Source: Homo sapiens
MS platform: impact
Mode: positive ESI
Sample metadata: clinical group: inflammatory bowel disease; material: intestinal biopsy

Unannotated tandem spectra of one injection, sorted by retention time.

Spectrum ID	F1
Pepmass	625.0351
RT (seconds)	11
# ProductMz|rel_int %
393.971|2
413.977|1
415.973|1
455.989|2
475.994|2
477.989|5
540.006|11
558.017|4
622.029|100
623.032|18

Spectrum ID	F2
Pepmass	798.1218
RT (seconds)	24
# ProductMz|rel_int %
160.039|1
160.076|100
161.079|10
177.102|16
178.106|2
622.030|15

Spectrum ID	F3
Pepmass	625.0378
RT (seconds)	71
# ProductMz|rel_int %
393.971|2
413.977|1
455.987|2
475.993|2
477.989|5
540.006|11
541.009|2
558.016|4
622.029|100
623.032|19

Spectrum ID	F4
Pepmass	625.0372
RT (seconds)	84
# ProductMz|rel_int %
393.971|3
413.977|2
415.972|2
455.987|2
475.994|3
477.990|5
540.006|12
558.016|4
622.029|100
623.032|18

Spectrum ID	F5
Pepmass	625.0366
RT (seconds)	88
# ProductMz|rel_int %
393.971|2
413.978|1
415.972|2
455.987|2
475.993|2
477.989|4
540.006|11
558.017|4
622.029|100
623.032|17

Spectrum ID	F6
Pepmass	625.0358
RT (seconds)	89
# ProductMz|rel_int %
393.971|2
413.978|1
415.973|1
455.986|2
475.994|3
477.989|4
540.005|11
558.016|4
622.029|100
623.032|19

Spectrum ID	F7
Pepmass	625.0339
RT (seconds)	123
# ProductMz|rel_int %
393.971|2
413.977|2
415.973|2
455.988|2
475.995|2
477.991|5
540.006|11
558.016|4
622.029|100
623.032|18

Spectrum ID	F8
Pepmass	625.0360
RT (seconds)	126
# ProductMz|rel_int %
393.972|2
413.978|2
455.989|2
475.995|2
477.989|4
540.006|10
541.008|1
558.018|4
622.029|100
623.032|18

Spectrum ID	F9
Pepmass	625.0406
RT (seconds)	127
# ProductMz|rel_int %
393.970|2
413.977|2
415.972|1
455.987|2
475.995|2
477.990|4
540.006|11
558.017|4
622.029|100
623.032|18

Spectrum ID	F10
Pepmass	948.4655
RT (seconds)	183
# ProductMz|rel_int %
227.067|28
245.076|31
258.107|10
288.118|24
301.150|13
316.116|100
317.116|19
387.152|64
388.155|11
948.464|12

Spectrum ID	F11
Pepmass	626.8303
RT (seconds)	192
# ProductMz|rel_int %
393.975|3
477.996|4
478.995|6
541.011|8
542.015|11
560.020|4
622.038|4
623.031|39
624.033|100
625.039|11

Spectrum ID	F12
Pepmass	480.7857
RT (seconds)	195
# ProductMz|rel_int %
120.082|100
158.093|13
165.103|30
175.120|18
186.089|21
257.161|8
274.187|7
297.119|7
299.175|8
387.274|11

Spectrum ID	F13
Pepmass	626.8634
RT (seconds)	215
# ProductMz|rel_int %
120.083|6
129.104|4
233.164|4
261.159|5
540.010|4
541.012|5
542.009|5
623.030|28
624.034|100
625.037|11

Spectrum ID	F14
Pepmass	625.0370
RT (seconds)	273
# ProductMz|rel_int %
393.970|2
413.979|2
415.975|1
455.988|2
475.994|2
477.990|5
540.006|11
558.017|4
622.029|100
623.032|18

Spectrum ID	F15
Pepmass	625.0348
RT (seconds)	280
# ProductMz|rel_int %
393.971|2
415.973|2
455.988|2
475.994|2
477.989|4
540.006|11
541.009|2
558.016|4
622.029|100
623.032|18

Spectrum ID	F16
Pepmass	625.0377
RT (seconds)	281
# ProductMz|rel_int %
393.969|2
413.979|2
415.973|2
455.989|2
475.994|3
477.989|4
540.006|11
558.017|4
622.029|100
623.032|18

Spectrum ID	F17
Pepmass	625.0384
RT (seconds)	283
# ProductMz|rel_int %
393.970|2
413.977|2
455.988|2
475.992|3
477.989|4
540.006|11
541.008|1
558.016|4
622.029|100
623.031|18

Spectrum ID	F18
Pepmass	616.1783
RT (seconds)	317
# ProductMz|rel_int %
393.973|4
413.978|3
475.993|4
477.989|5
540.007|11
557.162|26
558.018|4
558.169|12
614.181|6
616.177|100

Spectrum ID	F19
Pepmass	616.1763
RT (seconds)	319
# ProductMz|rel_int %
393.966|3
455.996|4
477.988|2
540.006|8
557.164|30
558.025|4
558.171|11
559.167|3
614.180|6
616.176|100

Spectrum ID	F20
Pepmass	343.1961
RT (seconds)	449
# ProductMz|rel_int %
71.953|3
105.003|3
128.988|3
137.026|3
165.023|4
171.015|3
193.053|3
211.067|3
263.098|5
343.195|100

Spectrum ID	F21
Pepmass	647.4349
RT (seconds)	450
# ProductMz|rel_int %
327.213|3
343.194|100
344.200|19
345.205|5
361.202|22
362.212|5
645.412|10

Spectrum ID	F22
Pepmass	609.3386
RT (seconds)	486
# ProductMz|rel_int %
609.339|100

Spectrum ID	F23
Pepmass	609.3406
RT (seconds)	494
# ProductMz|rel_int %
133.087|2
341.238|2
609.339|100

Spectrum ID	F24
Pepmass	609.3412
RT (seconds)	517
# ProductMz|rel_int %
283.262|3
609.338|100

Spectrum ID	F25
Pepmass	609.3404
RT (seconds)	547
# ProductMz|rel_int %
607.326|5
609.341|100

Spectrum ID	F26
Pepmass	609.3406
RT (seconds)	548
# ProductMz|rel_int %
133.087|5
607.328|3
609.339|100

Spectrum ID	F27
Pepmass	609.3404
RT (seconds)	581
# ProductMz|rel_int %
609.342|100

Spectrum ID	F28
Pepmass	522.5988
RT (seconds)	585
# ProductMz|rel_int %
184.890|4
522.598|100

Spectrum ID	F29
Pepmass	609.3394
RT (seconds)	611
# ProductMz|rel_int %
184.890|2
609.341|100

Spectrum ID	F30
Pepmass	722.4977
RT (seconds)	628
# ProductMz|rel_int %
495.266|5
551.333|18
552.335|5
607.397|10
663.453|6
664.463|5
685.436|100
686.444|27

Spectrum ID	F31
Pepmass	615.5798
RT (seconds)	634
# ProductMz|rel_int %
613.339|7
615.581|100

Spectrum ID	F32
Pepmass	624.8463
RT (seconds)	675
# ProductMz|rel_int %
393.970|2
413.975|2
415.975|2
455.990|2
475.995|2
477.990|4
540.008|12
558.017|4
622.030|100
623.032|16

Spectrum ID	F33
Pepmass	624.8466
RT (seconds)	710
# ProductMz|rel_int %
216.923|4
226.950|3
393.971|3
455.988|3
475.988|3
477.991|4
540.005|11
558.018|4
622.029|100
623.031|15

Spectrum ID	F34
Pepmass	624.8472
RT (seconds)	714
# ProductMz|rel_int %
158.964|4
216.923|3
226.951|6
455.989|4
475.994|3
477.986|6
540.007|12
558.018|5
622.030|100
623.032|16

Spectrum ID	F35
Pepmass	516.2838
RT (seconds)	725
# ProductMz|rel_int %
226.949|5
516.287|100

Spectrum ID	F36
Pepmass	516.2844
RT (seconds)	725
# ProductMz|rel_int %
133.086|5
158.965|6
486.257|5
516.282|100

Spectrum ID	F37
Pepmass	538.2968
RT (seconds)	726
# ProductMz|rel_int %
80.951|4
89.058|3
133.085|3
281.290|3
282.277|5
472.256|3
536.624|4
538.294|100

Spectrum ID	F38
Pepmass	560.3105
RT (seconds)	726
# ProductMz|rel_int %
80.950|2
107.965|2
158.963|4
184.893|2
242.850|2
494.274|2
494.770|3
560.310|100

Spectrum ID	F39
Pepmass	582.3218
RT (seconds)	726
# ProductMz|rel_int %
133.086|2
144.078|2
158.964|2
516.288|4
516.782|3
537.288|3
579.665|2
580.318|3
580.648|2
582.323|100

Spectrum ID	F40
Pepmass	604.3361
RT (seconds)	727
# ProductMz|rel_int %
90.977|2
538.295|3
538.801|3
581.318|9
581.650|6
581.989|2
582.320|2
600.984|3
601.325|3
604.335|100

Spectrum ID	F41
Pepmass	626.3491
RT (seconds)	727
# ProductMz|rel_int %
216.923|3
541.013|5
560.313|4
581.312|8
581.646|6
581.983|4
623.032|31
624.037|10
624.343|4
626.348|100

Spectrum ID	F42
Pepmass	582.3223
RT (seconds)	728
# ProductMz|rel_int %
144.076|5
537.626|7
557.306|4
557.644|4
557.979|5
561.976|4
580.316|7
580.647|6
580.812|8
582.322|100

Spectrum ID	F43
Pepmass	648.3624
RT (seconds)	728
# ProductMz|rel_int %
144.076|4
581.311|4
582.325|6
595.993|4
625.343|9
625.674|13
645.011|4
645.355|8
645.697|5
648.363|100
